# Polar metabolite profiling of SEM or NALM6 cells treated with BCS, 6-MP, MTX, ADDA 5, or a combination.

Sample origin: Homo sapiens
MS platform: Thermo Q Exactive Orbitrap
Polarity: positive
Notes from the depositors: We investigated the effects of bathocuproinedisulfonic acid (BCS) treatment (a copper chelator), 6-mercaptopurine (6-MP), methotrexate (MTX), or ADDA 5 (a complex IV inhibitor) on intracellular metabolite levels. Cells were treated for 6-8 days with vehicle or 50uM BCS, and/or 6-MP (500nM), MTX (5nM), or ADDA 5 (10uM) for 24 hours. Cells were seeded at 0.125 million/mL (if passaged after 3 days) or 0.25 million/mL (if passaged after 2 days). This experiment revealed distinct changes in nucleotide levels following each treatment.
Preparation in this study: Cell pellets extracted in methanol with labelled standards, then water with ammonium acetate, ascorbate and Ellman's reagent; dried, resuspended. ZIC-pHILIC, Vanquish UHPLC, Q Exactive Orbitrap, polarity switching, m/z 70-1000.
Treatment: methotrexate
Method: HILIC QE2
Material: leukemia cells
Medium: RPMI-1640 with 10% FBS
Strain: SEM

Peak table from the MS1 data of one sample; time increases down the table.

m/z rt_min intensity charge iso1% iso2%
174.998 11.88 2.9e5 - - -
268.066 11.88 2.6e5 - - -
302.098 11.88 2.4e5 - - -
211.019 11.88 1.7e5 - - -
274.067 11.88 1.7e5 - - -
446.093 11.88 1.3e5 - - -
451.050 11.88 1.3e5 - - -
319.077 11.90 5.1e5 1 12 -
233.027 11.90 4.4e5 - - -
172.024 11.90 2.8e5 - - -
320.108 11.90 2.6e5 - - -
437.091 11.90 2.3e5 - - -
618.198 11.90 2.1e5 - - -
238.038 11.90 1.6e5 - - -
184.108 11.90 1.4e5 - - -
450.087 11.90 1.3e5 - - -
467.009 11.90 1.2e5 - - -
229.045 11.93 1.3e6 1 9 -
613.158 11.93 3.5e5 1 25 -
360.053 11.93 2.9e5 - - -
226.035 11.93 2.7e5 - - -
261.072 11.93 1.9e5 - - -
266.027 11.93 1.5e5 - - -
220.093 11.93 1.3e5 - - -
462.054 11.93 1.3e5 - - -
240.050 11.93 1.3e5 - - -
705.939 11.93 1.2e5 - - -
244.045 11.95 9.5e5 1 10 -
338.071 11.95 5.2e5 - - -
269.038 11.95 1.7e5 - - -
443.051 11.98 4.8e5 1 21 -
619.166 11.98 4.4e5 1 24 -
289.066 11.98 3.5e5 - - -
165.051 11.98 3.1e5 - - -
323.046 11.98 2.9e5 - - -
617.947 11.98 2.8e5 - - -
465.033 11.98 2.6e5 - - -
172.061 11.98 1.7e5 - - -
211.035 11.98 1.7e5 - - -
395.093 11.98 1.5e5 - - -
124.024 11.98 1.4e5 - - -
355.098 11.98 1.3e5 - - -
263.050 11.98 1.2e5 - - -
348.056 12.00 8.1e5 1 16 -
164.067 12.00 7.3e5 1 11 16
706.082 12.00 2.1e5 - - -
200.041 12.00 1.3e5 - - -
259.092 12.00 1.3e5 - - -
123.040 12.02 1.4e6 1 16 15
195.025 12.02 6.9e5 1 11 14
277.103 12.02 2.7e5 - - -
618.073 12.02 2.5e5 - - -
82.014 12.02 2.5e5 - - -
176.103 12.02 1.9e5 - - -
203.150 12.02 1.7e5 - - -
590.089 12.02 1.3e5 - - -
180.078 12.02 1.3e5 - - -
126.055 12.05 1.5e6 - - -
144.066 12.05 1.3e6 1 7 -
150.027 12.05 1.8e5 - - -
388.048 12.07 9.0e5 1 17 -
236.051 12.07 1.6e5 - - -
352.087 12.10 5.8e5 1 19 -
344.059 12.10 3.1e5 - - -
163.079 12.12 1.1e6 1 12 -
115.039 12.12 2.5e5 - - -
706.225 12.12 2.2e5 - - -
263.087 12.15 3.5e5 - - -
249.072 12.15 2.6e5 - - -
245.077 12.15 2.4e5 - - -
180.079 12.15 1.2e5 - - -
410.073 12.20 1.2e5 - - -
716.982 12.22 2.5e5 1 29 24
428.083 12.22 1.8e5 - - -
97.029 12.25 1.6e5 - - -
444.031 12.27 5.4e5 - - -
319.066 12.27 4.9e5 - - -
613.125 12.27 3.2e5 1 31 -
523.972 12.27 3.1e5 1 22 -
617.822 12.27 2.4e5 - - -
990.915 12.27 1.2e5 - - -
502.002 12.30 1.4e6 1 12 4
547.972 12.30 1.1e6 1 25 16
506.959 12.30 4.1e5 - - -
416.985 12.30 1.3e5 - - -
621.938 12.30 1.2e5 - - -
337.076 12.32 2.4e5 - - -
621.192 12.32 1.6e5 - - -
528.941 12.32 1.6e5 - - -
617.696 12.32 1.4e5 - - -
320.061 12.37 1.1e6 1 12 -
439.939 12.37 1.7e5 - - -
389.032 12.37 1.6e5 - - -
384.077 12.40 5.3e5 1 12 -
417.970 12.40 2.9e5 - - -
245.040 12.40 1.8e5 - - -
305.061 12.42 1.5e5 - - -
176.995 12.42 1.5e5 - - -
256.030 12.42 1.4e5 - - -
297.056 12.45 1.6e5 - - -
